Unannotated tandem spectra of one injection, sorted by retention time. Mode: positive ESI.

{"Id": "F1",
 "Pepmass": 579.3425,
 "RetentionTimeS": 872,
 "mz_array": [94.069, 112.069, 144.911, 155.108, 158.964, 162.051, 184.065, 238.947, 315.171, 345.680, 374.885, 410.270, 577.706, 579.343],
 "intensity_array": [0.11, 0.16, 0.12, 0.19, 0.12, 0.13, 0.12, 0.13, 0.12, 0.12, 0.14, 0.15, 0.14, 1.00]}

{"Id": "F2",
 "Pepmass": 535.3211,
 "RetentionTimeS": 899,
 "mz_array": [189.077, 261.110, 268.983, 283.084, 284.745, 301.215, 332.258, 381.799, 405.290, 427.265, 431.264, 529.867, 533.351, 535.323],
 "intensity_array": [0.09, 0.11, 0.09, 0.09, 0.13, 0.11, 0.09, 0.09, 0.08, 0.09, 0.10, 0.12, 0.10, 1.00]}

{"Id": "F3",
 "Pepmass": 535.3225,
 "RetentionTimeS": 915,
 "mz_array": [124.936, 158.966, 160.969, 162.049, 176.058, 227.950, 255.054, 269.025, 302.997, 331.129, 373.202, 415.097, 533.313, 535.319],
 "intensity_array": [0.13, 0.20, 0.10, 0.18, 0.12, 0.13, 0.11, 0.11, 0.11, 0.13, 0.11, 0.11, 0.16, 1.00]}

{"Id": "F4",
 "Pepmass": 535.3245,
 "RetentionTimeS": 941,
 "mz_array": [134.018, 135.002, 158.974, 162.048, 191.009, 231.099, 284.849, 365.158, 408.799, 409.188, 445.258, 445.292, 533.325, 535.322],
 "intensity_array": [0.11, 0.12, 0.12, 0.16, 0.10, 0.14, 0.10, 0.13, 0.10, 0.10, 0.10, 0.13, 0.15, 1.00]}

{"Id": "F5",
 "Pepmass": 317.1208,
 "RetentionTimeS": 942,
 "mz_array": [133.930, 133.976, 136.968, 139.112, 148.982, 167.995, 209.151, 224.879, 271.112, 271.873, 289.217, 315.139, 315.178, 317.122],
 "intensity_array": [0.11, 0.09, 0.08, 0.07, 0.09, 0.09, 0.08, 0.11, 0.08, 0.10, 0.09, 0.10, 0.10, 1.00]}

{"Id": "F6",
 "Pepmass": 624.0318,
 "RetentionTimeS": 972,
 "mz_array": [287.941, 331.953, 351.960, 353.954, 393.971, 413.978, 415.975, 455.987, 475.995, 477.988, 540.004, 558.015, 622.029, 624.036],
 "intensity_array": [0.02, 0.02, 0.02, 0.02, 0.04, 0.03, 0.03, 0.04, 0.05, 0.06, 0.16, 0.06, 1.00, 0.03]}

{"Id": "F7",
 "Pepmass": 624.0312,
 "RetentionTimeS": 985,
 "mz_array": [393.970, 413.974, 415.972, 455.987, 475.993, 477.988, 540.005, 541.008, 558.014, 622.029, 624.032],
 "intensity_array": [0.04, 0.02, 0.02, 0.02, 0.03, 0.05, 0.14, 0.02, 0.05, 1.00, 0.02]}

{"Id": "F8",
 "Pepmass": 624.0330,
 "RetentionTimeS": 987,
 "mz_array": [393.970, 455.986, 475.995, 477.988, 540.005, 558.015, 622.029, 624.032],
 "intensity_array": [0.04, 0.02, 0.03, 0.05, 0.12, 0.04, 1.00, 0.03]}

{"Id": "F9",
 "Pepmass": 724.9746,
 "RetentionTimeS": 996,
 "mz_array": [217.168, 272.859, 347.997, 365.788, 434.082, 501.835, 616.816, 622.031, 685.955, 701.960, 702.958, 703.957, 711.956, 713.947],
 "intensity_array": [0.12, 0.13, 0.13, 0.22, 0.13, 0.12, 0.12, 0.17, 0.13, 1.00, 0.13, 0.40, 0.15, 0.23]}

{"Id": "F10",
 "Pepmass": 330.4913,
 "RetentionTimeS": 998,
 "mz_array": [128.871, 162.875, 172.862, 190.872, 200.866, 201.868, 202.872, 208.882, 218.870, 226.893, 236.875, 237.880, 246.861, 282.882],
 "intensity_array": [0.14, 0.13, 0.61, 1.00, 0.26, 0.14, 0.39, 0.56, 0.22, 0.37, 0.22, 0.13, 0.47, 0.26]}

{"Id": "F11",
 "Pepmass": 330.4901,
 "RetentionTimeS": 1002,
 "mz_array": [128.872, 172.861, 190.872, 191.869, 200.864, 201.864, 202.871, 204.874, 208.882, 222.860, 226.892, 246.863, 264.870, 282.880],
 "intensity_array": [0.17, 0.70, 1.00, 0.15, 0.24, 0.19, 0.22, 0.24, 0.72, 0.15, 0.61, 0.30, 0.37, 0.24]}

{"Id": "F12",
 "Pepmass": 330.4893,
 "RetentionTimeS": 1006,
 "mz_array": [162.880, 172.858, 190.871, 200.866, 201.865, 202.870, 208.880, 218.867, 226.890, 236.874, 246.863, 254.886, 264.875, 282.883],
 "intensity_array": [0.23, 0.39, 1.00, 0.19, 0.34, 0.24, 0.40, 0.29, 0.66, 0.19, 0.51, 0.31, 0.65, 0.24]}

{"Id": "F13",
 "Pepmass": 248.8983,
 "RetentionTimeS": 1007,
 "mz_array": [99.964, 114.075, 115.958, 117.959, 124.087, 131.988, 133.968, 148.090, 149.906, 151.981, 166.947, 174.897, 210.936, 218.858],
 "intensity_array": [0.10, 0.11, 1.00, 0.11, 0.31, 0.11, 0.29, 0.11, 0.11, 0.10, 0.13, 0.15, 0.11, 0.11]}

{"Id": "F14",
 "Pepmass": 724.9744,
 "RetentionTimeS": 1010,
 "mz_array": [232.934, 395.017, 490.698, 582.006, 622.023, 643.938, 683.949, 685.943, 701.957, 702.963, 703.955, 704.117, 711.950, 724.981],
 "intensity_array": [0.10, 0.08, 0.10, 0.18, 0.08, 0.08, 0.16, 0.08, 1.00, 0.11, 0.19, 0.09, 0.16, 0.10]}

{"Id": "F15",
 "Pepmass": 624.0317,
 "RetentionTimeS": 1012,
 "mz_array": [393.968, 455.985, 475.992, 477.987, 540.004, 558.014, 622.029, 624.032],
 "intensity_array": [0.03, 0.02, 0.03, 0.05, 0.12, 0.04, 1.00, 0.02]}

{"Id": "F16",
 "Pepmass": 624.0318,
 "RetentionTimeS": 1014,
 "mz_array": [393.970, 455.986, 475.991, 477.987, 540.005, 558.013, 622.028],
 "intensity_array": [0.03, 0.02, 0.03, 0.05, 0.11, 0.04, 1.00]}

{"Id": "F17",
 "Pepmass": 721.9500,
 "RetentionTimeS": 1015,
 "mz_array": [102.066, 160.996, 278.903, 512.695, 552.161, 559.885, 582.023, 592.887, 622.020, 642.809, 644.024, 681.951, 701.957, 702.966],
 "intensity_array": [0.15, 0.16, 0.15, 0.16, 0.16, 0.17, 0.33, 0.16, 0.15, 0.17, 0.17, 0.16, 1.00, 0.18]}

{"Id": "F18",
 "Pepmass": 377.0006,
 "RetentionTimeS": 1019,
 "mz_array": [113.962, 115.958, 133.969, 229.921, 245.931, 247.928, 291.936, 311.942, 313.206, 332.936, 335.165, 336.168, 350.943, 355.185],
 "intensity_array": [0.32, 1.00, 0.22, 0.20, 0.23, 0.23, 0.20, 0.30, 0.21, 0.23, 0.61, 0.35, 0.22, 0.28]}

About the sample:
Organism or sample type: Homo sapiens
Mass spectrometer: maXis
Study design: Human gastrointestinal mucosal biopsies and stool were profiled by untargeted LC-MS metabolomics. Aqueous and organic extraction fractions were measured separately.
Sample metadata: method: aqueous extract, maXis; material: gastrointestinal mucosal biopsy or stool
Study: Human dataset
Accession: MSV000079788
